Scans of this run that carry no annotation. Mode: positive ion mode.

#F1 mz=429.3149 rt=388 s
111.0819 245 / 134.0728 187 / 136.9201 234 / 215.1019 229 / 224.8457 52 / 227.1016 151 / 236.0848 125 / 239.0913 166 / 248.0398 156 / 261.1321 193 / 265.1452 255 / 303.1841 224 / 311.2990 219 / 312.3036 125 / 313.2963 146 / 353.6727 166 / 373.1657 187 / 402.3628 47 / 406.7142 78 / 412.3369 161 / 429.3190 999

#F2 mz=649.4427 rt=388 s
117.0547 180 / 147.1152 236 / 214.0990 212 / 240.8889 136 / 293.1627 144 / 303.1632 148 / 343.1372 164 / 353.8487 164 / 376.2826 184 / 398.1262 188 / 402.1752 164 / 418.9793 152 / 465.2614 168 / 503.1819 180 / 530.8439 188 / 545.9262 172 / 553.3032 152 / 559.4766 192 / 566.1247 188 / 580.1377 144 / 647.4439 152 / 649.4503 999

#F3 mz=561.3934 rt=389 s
106.8561 53 / 128.9557 47 / 139.0359 43 / 184.8827 43 / 220.9352 42 / 247.0311 43 / 293.1620 33 / 337.1832 33 / 339.1889 54 / 349.1767 46 / 360.9146 43 / 371.1613 33 / 394.2161 52 / 408.4137 43 / 469.4132 36 / 477.2681 33 / 500.7648 43 / 534.7809 37 / 534.9098 59 / 559.1564 37 / 559.3964 81 / 561.3974 999

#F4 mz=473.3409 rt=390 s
155.0535 46 / 162.9429 51 / 181.0919 51 / 191.7736 65 / 222.0222 72 / 272.7566 46 / 295.0706 49 / 334.1419 46 / 339.1448 58 / 341.2394 68 / 343.0596 49 / 344.0187 60 / 345.1974 100 / 349.8426 51 / 359.8528 68 / 366.1437 51 / 370.6552 46 / 383.1392 56 / 470.8199 54 / 471.0143 72 / 471.3426 109 / 473.3447 999

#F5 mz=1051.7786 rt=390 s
129.0529 43 / 135.0008 50 / 271.0631 44 / 301.2117 43 / 304.8079 47 / 355.1488 53 / 369.1432 47 / 404.2372 41 / 486.2802 46 / 523.8507 41 / 536.0103 56 / 536.4073 43 / 536.8672 48 / 537.3986 999 / 538.4015 335 / 539.3980 130 / 540.3813 65 / 676.2278 62 / 758.2809 46 / 783.0775 58 / 819.8744 43 / 988.4200 55

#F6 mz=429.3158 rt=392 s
111.0399 33 / 125.9850 83 / 154.0830 23 / 174.0086 66 / 209.2255 69 / 270.7093 56 / 295.7787 8 / 300.8318 45 / 310.1054 77 / 311.2958 102 / 312.2891 66 / 314.8975 42 / 320.9873 65 / 343.1443 66 / 371.1650 63 / 399.9826 69 / 401.2056 18 / 403.4971 8 / 409.1056 57 / 427.3352 27 / 429.3211 999

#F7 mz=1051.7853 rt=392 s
128.0644 41 / 133.9760 48 / 226.9424 46 / 371.9284 41 / 423.2962 51 / 481.8181 40 / 493.4693 44 / 509.0291 43 / 535.0706 44 / 537.2546 39 / 537.3943 999 / 537.4686 40 / 538.4003 449 / 538.4644 38 / 539.3984 223 / 616.2724 52 / 652.0703 50 / 744.6411 39 / 760.8040 43 / 783.0495 43 / 846.8603 47 / 886.9816 38

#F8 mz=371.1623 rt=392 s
105.0716 999 / 123.0887 393 / 150.0287 696 / 159.0739 589 / 185.0234 500 / 267.1126 589 / 281.1129 643 / 330.1302 553 / 353.1786 821 / 354.2716 285 / 369.4338 643

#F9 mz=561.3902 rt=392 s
135.0077 999 / 185.8853 630 / 189.0929 615 / 200.9036 307 / 202.9881 400 / 220.8700 738 / 222.0874 492 / 263.9181 323 / 282.2820 477 / 288.9283 384 / 343.2107 461 / 344.9866 707 / 352.8756 369 / 372.1549 307 / 402.9975 569 / 451.2694 599 / 461.0548 369 / 468.8828 492 / 472.0601 415 / 516.2663 446 / 531.3755 261 / 546.2653 369

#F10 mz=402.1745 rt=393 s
215.9608 318 / 258.0753 336 / 273.1048 999 / 274.0993 364 / 275.1317 345 / 283.2581 551 / 284.2718 401 / 291.1083 373 / 301.1011 261 / 310.7998 290 / 312.3077 420 / 317.9635 280 / 333.1603 383 / 341.8478 280 / 375.2560 336 / 399.3078 747

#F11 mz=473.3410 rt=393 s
116.0467 159 / 133.1019 174 / 158.0837 145 / 167.0819 145 / 179.0779 217 / 188.0760 145 / 195.9245 145 / 233.1517 166 / 235.1313 138 / 256.1544 145 / 262.2328 145 / 266.9401 145 / 269.9205 101 / 293.7589 130 / 329.0965 98 / 350.0285 51 / 381.2051 127 / 401.3010 69 / 412.2756 148 / 420.9774 195 / 459.2485 166 / 473.3460 999

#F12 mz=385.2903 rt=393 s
133.0674 250 / 181.0462 500 / 188.0323 375 / 190.9282 999 / 254.0373 546 / 258.8564 359 / 285.2523 484 / 324.3239 781 / 325.3378 359 / 327.8736 702 / 343.1257 765 / 383.2635 406

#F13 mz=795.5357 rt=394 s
133.9874 164 / 206.8971 151 / 281.9308 172 / 313.0317 134 / 366.9131 201 / 371.1532 126 / 378.2381 130 / 429.8648 126 / 439.1663 126 / 445.8903 143 / 449.1660 126 / 537.3923 151 / 538.3948 122 / 549.1669 143 / 553.0870 122 / 575.1000 130 / 625.7501 134 / 711.3219 164 / 728.4096 139 / 731.3508 168 / 793.5662 139 / 795.5474 999

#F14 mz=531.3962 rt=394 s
105.0042 395 / 143.0111 439 / 156.0856 582 / 181.9391 428 / 197.1354 472 / 224.9110 318 / 229.1936 417 / 245.1454 538 / 258.9076 483 / 265.1416 461 / 273.1214 318 / 274.8542 417 / 277.7855 209 / 337.2705 296 / 343.2732 483 / 354.0242 417 / 381.9827 209 / 437.2081 274 / 465.1104 274 / 529.2651 472 / 529.4134 373 / 531.3883 999

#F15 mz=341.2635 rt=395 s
113.0073 999 / 144.0794 211 / 203.1014 231 / 240.1508 884 / 253.0168 922 / 260.0939 730 / 281.1093 269 / 281.2962 634

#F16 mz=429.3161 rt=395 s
105.9117 140 / 285.7871 169 / 308.2679 193 / 311.2821 319 / 311.2891 150 / 311.3029 236 / 312.2152 97 / 312.2856 304 / 313.1620 125 / 316.1275 106 / 356.9248 116 / 381.1118 150 / 401.9671 227 / 425.8016 72 / 429.3186 999

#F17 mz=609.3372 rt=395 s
132.9871 287 / 158.9508 220 / 252.0806 242 / 267.8709 316 / 288.2283 323 / 300.0485 242 / 321.3152 279 / 341.2590 316 / 341.8292 235 / 350.3004 257 / 355.0622 301 / 393.3665 235 / 399.8669 294 / 437.8367 301 / 451.8189 264 / 510.2734 228 / 538.3994 382 / 577.4937 279 / 606.4505 279 / 606.4985 228 / 607.4203 287 / 609.3420 999

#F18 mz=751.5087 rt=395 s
128.0756 121 / 138.0822 129 / 235.1008 193 / 240.9626 166 / 320.9265 125 / 371.1609 170 / 400.8784 129 / 431.1367 148 / 464.9087 117 / 469.2187 117 / 476.1638 231 / 486.0296 129 / 491.8653 121 / 537.4077 132 / 631.4387 170 / 653.3054 121 / 673.0635 144 / 693.3727 132 / 709.3754 129 / 711.3785 148 / 712.3574 144 / 751.5156 999

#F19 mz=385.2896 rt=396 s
133.0605 187 / 221.1538 192 / 278.7216 128 / 291.1855 160 / 309.2085 137 / 320.2029 210 / 323.2159 132 / 345.1969 87 / 385.2914 999

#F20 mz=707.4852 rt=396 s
105.0715 45 / 128.9532 56 / 226.9452 49 / 356.9209 60 / 371.1837 48 / 371.2681 64 / 372.8728 51 / 424.2340 50 / 471.6661 40 / 493.4687 48 / 524.0778 43 / 525.2722 40 / 538.3438 48 / 565.4182 54 / 567.6116 56 / 602.8032 46 / 632.3240 48 / 636.8413 45 / 642.8676 42 / 647.9745 45 / 661.2088 67 / 707.4919 999

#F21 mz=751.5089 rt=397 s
218.9336 641 / 230.9323 735 / 241.1758 924 / 278.9011 810 / 311.0872 679 / 316.2159 999 / 362.3068 867 / 369.0051 773 / 442.1031 773 / 442.8483 716 / 444.9786 773 / 469.3305 810 / 482.7441 679 / 519.2864 886 / 537.3929 641 / 538.3761 603 / 539.3879 679 / 693.2361 603 / 693.3514 660 / 709.3850 943 / 711.3743 603 / 713.3773 697

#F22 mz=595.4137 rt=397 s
243.9407 128 / 244.8960 383 / 262.9681 248 / 301.2113 227 / 309.2093 999 / 354.2300 425 / 362.1136 191 / 372.1622 92 / 389.8373 198 / 396.7763 234 / 437.2121 205 / 510.2057 184

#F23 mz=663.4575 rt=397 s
184.8824 39 / 191.0463 52 / 283.2589 44 / 319.9252 40 / 345.2375 41 / 348.3064 56 / 376.2411 41 / 389.0203 51 / 424.1560 47 / 444.7808 57 / 448.1203 42 / 456.8245 49 / 469.3521 51 / 490.3477 41 / 495.2432 45 / 600.3477 54 / 626.7160 48 / 633.1149 53 / 654.4196 41 / 661.1320 46 / 661.4362 42 / 663.4651 999

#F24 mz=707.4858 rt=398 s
128.9577 106 / 165.0684 133 / 269.8811 100 / 289.0396 83 / 297.9043 103 / 311.2663 103 / 321.2401 106 / 371.1590 204 / 404.8611 103 / 436.8417 139 / 461.8238 95 / 468.8735 100 / 489.0485 148 / 491.9224 106 / 516.9804 118 / 537.4051 272 / 603.4239 142 / 624.1625 106 / 657.2076 112 / 668.2336 115 / 705.4733 98 / 707.4879 999

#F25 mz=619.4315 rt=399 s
158.9734 57 / 164.9177 51 / 220.9972 48 / 235.2016 50 / 240.9563 68 / 242.9068 52 / 260.9356 60 / 262.8682 51 / 274.2838 53 / 356.9249 60 / 384.9565 45 / 385.1987 61 / 409.1520 75 / 420.1978 60 / 437.2249 101 / 462.8384 45 / 537.3924 49 / 538.3857 59 / 576.4851 53 / 577.3196 82 / 601.4362 46 / 619.4401 999

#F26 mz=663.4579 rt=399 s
156.9472 61 / 218.9279 78 / 300.8559 70 / 315.1906 63 / 325.8263 69 / 328.8800 92 / 353.7097 92 / 354.7811 78 / 359.8337 74 / 360.7328 83 / 372.2661 94 / 377.2634 87 / 396.2218 76 / 433.8107 94 / 481.2482 67 / 484.1405 69 / 532.7618 63 / 552.3385 80 / 594.3601 69 / 618.7698 72 / 661.2093 94 / 663.4629 999

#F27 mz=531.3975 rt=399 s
153.0151 999 / 199.0908 766 / 226.9424 500 / 291.0499 566 / 291.1111 533 / 292.9307 699 / 315.2330 516 / 332.9894 666 / 341.0018 716 / 365.2072 500 / 368.0807 616 / 385.2104 699 / 475.3347 266 / 483.4576 350 / 524.8530 416 / 528.2555 882 / 529.3470 982

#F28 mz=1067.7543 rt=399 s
132.9252 273 / 158.9633 232 / 226.9514 256 / 237.9660 325 / 291.1518 221 / 313.1743 302 / 314.1898 349 / 315.1623 250 / 369.9886 226 / 538.4059 232 / 539.4022 215 / 540.8129 285 / 553.3876 999 / 554.4008 366 / 572.0494 273 / 620.2857 221 / 662.8583 256 / 666.3525 244 / 712.3469 226 / 834.3152 232 / 854.3422 250 / 871.5846 232

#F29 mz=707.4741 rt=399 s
129.9838 673 / 140.9645 999 / 155.9763 826 / 158.9734 749 / 224.8932 922 / 226.9424 731 / 252.9948 615 / 305.1797 615 / 306.8962 711 / 355.1823 653 / 365.2034 653 / 366.9246 673 / 386.1720 596 / 398.7773 557 / 412.7851 653 / 426.2249 653 / 459.1505 999 / 537.3920 634 / 570.2990 673 / 582.1329 807 / 595.1707 596 / 620.4344 615

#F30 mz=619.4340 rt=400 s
135.0770 51 / 170.9372 45 / 189.0107 54 / 226.9423 59 / 240.9547 53 / 242.9530 52 / 263.1360 51 / 293.7384 40 / 365.1500 43 / 376.2164 64 / 379.7376 46 / 410.1607 41 / 466.4033 47 / 475.7729 41 / 532.5043 43 / 537.3788 47 / 537.4034 84 / 557.3546 41 / 577.3283 40 / 579.3197 40 / 617.4016 45 / 619.4357 999

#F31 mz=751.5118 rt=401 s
107.9678 172 / 133.0835 153 / 189.0462 115 / 190.0080 105 / 204.0641 166 / 247.1782 166 / 314.7560 121 / 333.0765 112 / 368.3479 163 / 398.8407 115 / 410.7252 137 / 442.1493 144 / 443.1417 105 / 608.6521 134 / 624.6552 105 / 708.0345 124 / 709.3870 354 / 711.3779 150 / 711.5023 128 / 712.3520 131 / 714.3879 124 / 751.5184 999

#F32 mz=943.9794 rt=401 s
160.0064 367 / 216.9123 458 / 278.9012 403 / 371.1685 339 / 425.2006 559 / 425.2149 605 / 425.3294 330 / 426.1589 348 / 426.2180 816 / 427.2078 440 / 429.1512 348 / 430.1702 367 / 476.9849 412 / 495.7086 440 / 515.1088 367 / 537.4034 999 / 538.4098 770 / 539.3973 330 / 541.7858 330 / 592.0283 431 / 651.0841 339 / 943.9738 697

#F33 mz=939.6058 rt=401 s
135.0053 169 / 135.0839 182 / 226.9534 186 / 243.2605 209 / 282.1347 178 / 296.7102 200 / 301.1493 169 / 327.9313 209 / 336.8539 209 / 376.3206 186 / 387.1267 169 / 421.2257 173 / 424.1665 879 / 425.1667 191 / 425.2171 999 / 426.2262 369 / 465.1533 182 / 537.4003 533 / 538.3855 204 / 540.3863 222 / 813.0152 178 / 939.6148 271

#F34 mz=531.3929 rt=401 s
105.0028 606 / 111.1153 606 / 145.0126 196 / 184.8960 999 / 199.0683 377 / 215.9519 655 / 242.0390 540 / 252.8681 770 / 294.2094 704 / 315.3530 770 / 324.7780 278 / 358.7923 475 / 361.2583 622 / 378.2652 540 / 382.1227 442 / 396.7844 589 / 419.8836 770 / 442.3125 524 / 487.3336 491 / 498.9798 344 / 513.5291 589 / 520.3257 639

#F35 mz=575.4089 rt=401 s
133.0847 44 / 142.9492 44 / 155.0678 37 / 168.9419 52 / 184.8824 51 / 207.9118 34 / 220.9823 33 / 240.9601 39 / 262.9004 33 / 270.9678 43 / 277.1026 45 / 304.1755 48 / 371.1718 44 / 393.2220 38 / 394.2063 33 / 429.2708 36 / 474.8747 58 / 478.2593 43 / 478.7774 34 / 480.1677 42 / 547.4005 43 / 575.4136 999

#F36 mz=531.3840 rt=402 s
105.0001 200 / 159.0185 65 / 175.1234 72 / 184.8794 49 / 185.8960 46 / 193.9126 55 / 204.1152 48 / 209.9947 77 / 216.1098 46 / 243.9470 65 / 304.8701 48 / 331.1830 63 / 332.1581 68 / 349.1762 65 / 351.1874 49 / 363.8239 63 / 388.9263 52 / 398.1414 51 / 487.3512 52 / 508.5797 53 / 528.3788 56 / 531.3840 999

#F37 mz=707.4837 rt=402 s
156.0707 97 / 170.0224 86 / 191.0107 89 / 263.1618 97 / 272.0960 99 / 274.8575 107 / 332.1001 102 / 359.8600 102 / 371.1685 154 / 372.1738 104 / 399.1906 91 / 418.7220 91 / 441.3043 97 / 462.7012 110 / 512.9429 97 / 539.8365 94 / 540.3916 91 / 583.6223 130 / 609.2513 102 / 656.8712 133 / 700.7607 91 / 707.4921 999

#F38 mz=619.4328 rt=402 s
168.9381 723 / 178.9420 585 / 222.9542 930 / 224.8990 603 / 225.9629 620 / 233.0180 672 / 241.7789 689 / 242.8602 758 / 334.9971 947 / 343.1293 620 / 349.1837 603 / 362.2993 999 / 365.1196 672 / 372.8576 878 / 391.1825 930 / 412.1503 706 / 437.2289 844 / 494.2606 775 / 508.1220 706 / 578.3453 913 / 579.3337 809 / 615.0471 775

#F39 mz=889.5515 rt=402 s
221.0858 207 / 326.9408 143 / 355.0659 140 / 370.2067 275 / 371.1570 136 / 374.3117 166 / 377.3135 320 / 379.0901 136 / 379.2064 151 / 426.0932 166 / 463.3179 140 / 470.7633 181 / 537.3918 999 / 537.4576 143 / 538.3951 339 / 538.8843 173 / 539.3901 245 / 540.4009 143 / 553.3865 136 / 611.2720 143 / 640.7299 173 / 887.5085 136

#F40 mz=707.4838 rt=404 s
142.9398 193 / 149.1039 285 / 165.1427 271 / 211.0402 207 / 243.1675 307 / 286.9492 243 / 349.8946 200 / 369.2539 207 / 386.9977 307 / 388.2830 285 / 392.1793 185 / 403.8289 185 / 413.2098 300 / 420.8713 243 / 489.3087 378 / 498.9756 221 / 537.4089 243 / 556.8193 293 / 688.9150 214 / 704.4699 257 / 705.5109 221 / 707.4890 999

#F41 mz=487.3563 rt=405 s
112.0509 52 / 181.0623 37 / 211.9403 62 / 231.1079 66 / 257.0950 40 / 263.8727 36 / 287.7858 61 / 289.8491 61 / 292.7331 45 / 297.1183 35 / 306.9589 36 / 371.1801 56 / 373.2151 62 / 400.7549 32 / 420.1732 47 / 423.2304 59 / 443.0538 40 / 445.7264 36 / 458.6942 49 / 477.1632 35 / 484.8369 54 / 487.3635 999

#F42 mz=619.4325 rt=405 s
95.0872 53 / 138.1360 60 / 180.9471 52 / 200.8752 62 / 219.0015 66 / 222.9512 57 / 223.9122 56 / 232.9573 66 / 292.1204 56 / 374.7509 50 / 387.1699 65 / 394.7928 52 / 409.1416 53 / 432.7251 49 / 485.1876 50 / 537.3701 102 / 572.4492 66 / 577.3362 50 / 581.6239 61 / 617.4089 50 / 617.4781 52 / 619.4404 999

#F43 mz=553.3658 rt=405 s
109.0979 487 / 129.9815 649 / 177.0938 575 / 222.9126 437 / 230.1709 400 / 233.0849 487 / 255.2346 599 / 256.9514 387 / 260.9581 512 / 296.8782 587 / 311.3051 512 / 313.1814 999 / 315.1657 475 / 331.1686 575 / 353.9418 412 / 385.1791 425 / 447.2236 649 / 452.8348 475 / 468.2917 537 / 507.3193 425 / 551.3615 475 / 553.3679 450

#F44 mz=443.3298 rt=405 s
157.0868 94 / 161.0959 90 / 224.8752 46 / 243.8849 76 / 257.2769 52 / 261.1253 56 / 287.6913 70 / 333.1419 86 / 337.2230 80 / 343.1847 72 / 357.1580 50 / 359.0336 110 / 359.1355 68 / 379.7105 112 / 385.1847 82 / 394.7730 88 / 401.1694 80 / 402.1107 68 / 424.9068 78 / 439.0338 44 / 441.0703 60 / 443.3346 999

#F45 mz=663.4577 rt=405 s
158.9558 500 / 168.9368 819 / 179.1365 699 / 181.0783 659 / 246.8529 500 / 283.2658 640 / 284.8424 559 / 288.1573 840 / 396.3247 559 / 400.8506 699 / 419.0480 740 / 419.8388 599 / 456.8248 699 / 465.1061 680 / 477.5198 699 / 495.2878 520 / 519.0010 999 / 537.3793 580 / 537.4116 940 / 593.4384 840 / 660.3956 719 / 661.4292 480

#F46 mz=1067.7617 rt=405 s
163.0393 287 / 210.1592 282 / 263.2007 367 / 298.1519 229 / 299.8830 260 / 313.1791 600 / 337.8775 229 / 354.8935 229 / 403.1811 250 / 482.6525 213 / 493.7740 207 / 537.3996 319 / 538.3790 266 / 548.0667 239 / 553.3719 999 / 554.3796 383 / 555.3489 229 / 637.7058 260 / 643.1404 260 / 757.9680 234 / 760.5510 218 / 872.7827 239

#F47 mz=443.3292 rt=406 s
198.8409 833 / 236.0937 999 / 261.1325 869 / 263.1554 518 / 281.1761 463 / 284.7584 278 / 299.2836 555 / 321.2082 814 / 323.2697 666 / 373.1844 537 / 383.2480 463 / 383.3571 222 / 387.2012 518 / 425.0504 574 / 425.3130 185 / 438.9828 537

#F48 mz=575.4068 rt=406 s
156.1453 20 / 188.9477 47 / 227.7586 25 / 256.2181 39 / 293.9159 52 / 328.7500 55 / 346.9150 43 / 409.1215 39 / 409.1496 37 / 449.9552 61 / 452.1738 36 / 465.8490 46 / 499.3178 59 / 501.8026 64 / 506.3067 37 / 511.7401 45 / 518.2123 39 / 519.2050 39 / 537.7715 27 / 573.3448 66 / 573.8501 60 / 575.4127 999

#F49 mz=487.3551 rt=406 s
137.8601 46 / 247.2033 312 / 269.1199 367 / 303.7626 156 / 305.1970 247 / 307.8801 284 / 313.0422 312 / 383.1583 238 / 385.1752 330 / 398.1653 376 / 408.1277 211 / 415.1985 266 / 436.1683 293 / 469.7491 137 / 487.3617 999

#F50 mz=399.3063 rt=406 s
109.0999 129 / 175.0076 101 / 185.1370 160 / 211.0922 179 / 230.0863 176 / 259.1767 135 / 260.0939 129 / 269.0645 195 / 272.0961 154 / 272.1190 198 / 273.1032 185 / 286.0934 135 / 291.1008 122 / 292.1311 113 / 296.3127 113 / 299.0977 135 / 318.1337 97 / 330.1263 107 / 332.1400 160 / 353.2681 129 / 396.9391 101 / 399.3046 999

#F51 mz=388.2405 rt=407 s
103.0514 318 / 107.0845 239 / 121.0984 256 / 128.9510 274 / 131.0752 398 / 148.1258 469 / 167.1062 389 / 176.1072 133 / 185.8526 256 / 194.1190 362 / 194.9951 88 / 241.9214 44 / 269.2408 274 / 276.1294 265 / 296.3367 292 / 297.3345 283 / 297.8015 124 / 324.2510 230 / 328.2222 380 / 385.2781 362 / 388.2379 999

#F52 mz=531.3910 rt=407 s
105.0001 165 / 123.1196 184 / 140.9597 98 / 146.0186 131 / 155.0678 169 / 163.9376 165 / 191.1758 143 / 267.8513 169 / 342.2758 128 / 343.9299 131 / 384.8549 116 / 386.1855 146 / 409.1255 180 / 449.2209 143 / 450.1705 120 / 469.3394 158 / 483.2911 158 / 487.3381 113 / 505.0446 143 / 525.5599 128 / 529.2760 158 / 531.3891 999

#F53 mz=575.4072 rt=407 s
123.1176 68 / 125.1109 73 / 149.0237 88 / 255.9383 53 / 271.1486 69 / 276.1597 62 / 283.2596 53 / 284.7824 80 / 297.2047 66 / 297.2390 69 / 297.8192 58 / 344.8169 57 / 371.1385 88 / 386.1681 66 / 417.2376 57 / 463.2845 66 / 468.2672 73 / 482.1201 71 / 498.2786 77 / 513.3361 62 / 573.1696 57 / 575.4150 999

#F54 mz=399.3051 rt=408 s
122.1060 185 / 155.0309 159 / 161.1290 175 / 175.0158 122 / 193.7689 142 / 199.1304 83 / 202.9717 122 / 207.2269 142 / 234.9914 122 / 244.2149 159 / 258.0857 169 / 258.9497 109 / 270.1597 172 / 273.1060 86 / 283.2563 142 / 286.0938 142 / 297.2767 86 / 300.1180 122 / 311.2845 132 / 339.1965 132 / 397.2650 106 / 399.3109 999

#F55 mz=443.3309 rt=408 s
140.8891 250 / 151.1475 298 / 253.1440 389 / 275.0957 250 / 293.8482 187 / 331.0569 111 / 337.1870 250 / 362.7586 35 / 385.1726 118 / 392.0183 270 / 403.1938 222 / 436.3354 111 / 443.3329 999

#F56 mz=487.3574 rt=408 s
143.0185 135 / 144.9338 87 / 155.0705 128 / 175.0447 179 / 197.9750 142 / 250.9195 139 / 276.8513 131 / 296.0631 124 / 311.3091 109 / 313.2577 131 / 337.1432 58 / 342.8425 182 / 344.1437 124 / 372.4549 200 / 383.2369 215 / 403.9815 131 / 420.1781 62 / 438.1833 98 / 445.2735 73 / 485.1621 135 / 485.3813 106 / 487.3613 999

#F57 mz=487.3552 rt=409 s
149.9973 500 / 186.8176 519 / 192.9111 576 / 232.0505 692 / 236.0820 961 / 236.8441 711 / 286.8588 999 / 319.1328 615 / 337.2129 519 / 350.9647 961 / 383.1749 730 / 384.7817 442 / 391.0262 634 / 401.1665 576 / 401.7726 288 / 427.1967 692 / 441.3432 884 / 470.1818 865 / 481.8015 307 / 484.7637 346 / 485.1131 692 / 485.2677 692

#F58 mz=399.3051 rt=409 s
104.9922 471 / 133.9808 415 / 134.1099 628 / 146.1008 359 / 155.0533 460 / 159.1143 90 / 181.0600 258 / 211.9525 516 / 230.0839 999 / 258.0795 494 / 261.1742 516 / 273.0990 842 / 277.0868 370 / 283.2531 483 / 297.3044 337 / 301.1155 617 / 311.3132 303 / 312.3110 449 / 358.9290 460 / 385.2895 180 / 388.8685 157

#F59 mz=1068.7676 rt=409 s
210.0790 300 / 261.0134 266 / 268.9509 237 / 313.1837 519 / 314.1731 219 / 315.1701 202 / 327.9105 191 / 359.9138 214 / 441.3222 266 / 458.1329 196 / 537.4006 254 / 538.3731 202 / 553.3640 999 / 553.4015 820 / 554.3653 404 / 554.3986 531 / 555.1171 306 / 696.4858 254 / 781.2365 208 / 809.5593 237 / 854.1813 277 / 947.9656 208

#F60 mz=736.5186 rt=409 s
116.9945 699 / 128.9582 879 / 157.0823 999 / 288.9221 540 / 294.8899 699 / 329.2562 520 / 383.1282 919 / 385.1645 799 / 396.1276 859 / 455.2958 580 / 501.2333 799 / 537.3576 500 / 578.3181 659 / 596.7901 560 / 601.9111 899 / 664.1774 760 / 667.0272 580 / 668.3181 699 / 712.3699 740 / 733.5364 740 / 734.8015 599 / 734.8393 580

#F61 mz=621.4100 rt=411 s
127.0844 424 / 224.9516 404 / 240.9568 494 / 242.9622 373 / 245.1176 343 / 246.1283 545 / 247.0471 343 / 263.0977 434 / 286.9292 474 / 299.1118 404 / 374.2968 454 / 378.0799 383 / 385.1678 353 / 472.2723 464 / 537.3840 535 / 577.3326 504 / 578.0302 363 / 579.3251 353 / 604.7311 343 / 605.4018 434 / 619.4543 343 / 621.4186 999

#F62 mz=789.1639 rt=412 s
131.0435 362 / 133.0860 292 / 158.9811 469 / 184.8935 504 / 225.0635 292 / 226.9485 407 / 227.2275 362 / 237.8250 354 / 242.8419 292 / 255.8713 354 / 286.8449 362 / 379.1294 451 / 379.9281 274 / 446.9085 310 / 468.7235 354 / 537.4008 690 / 538.4093 292 / 575.4156 416 / 630.9144 433 / 725.0785 274 / 766.3040 371 / 789.1690 999

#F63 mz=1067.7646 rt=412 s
111.1511 333 / 133.9829 311 / 175.9596 420 / 255.8681 413 / 268.7710 246 / 271.1156 282 / 288.9183 369 / 301.1427 319 / 313.1846 825 / 314.1811 355 / 330.8829 261 / 386.1684 297 / 506.7597 348 / 537.3922 434 / 538.4003 246 / 542.7638 326 / 553.3717 999 / 554.3759 536 / 555.3555 420 / 555.5384 261 / 556.2422 297 / 823.6516 268

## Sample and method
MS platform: maXis
Preparation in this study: Compounds diluted from 10 mM DMSO stock to 10 µM in methanol; Kinetex C18 column, 7 min water-acetonitrile gradient with 0.1% formic acid; maXis qTOF, positive ESI, data-dependent MS/MS.
Study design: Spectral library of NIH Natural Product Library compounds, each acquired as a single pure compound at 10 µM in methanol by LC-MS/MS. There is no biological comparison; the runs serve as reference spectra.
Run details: method: Bruker maXis qTOF, positive ESI, C18 reversed phase LC-MS/MS; run type: standard
Dataset: NIH Natural Products Library
Accession: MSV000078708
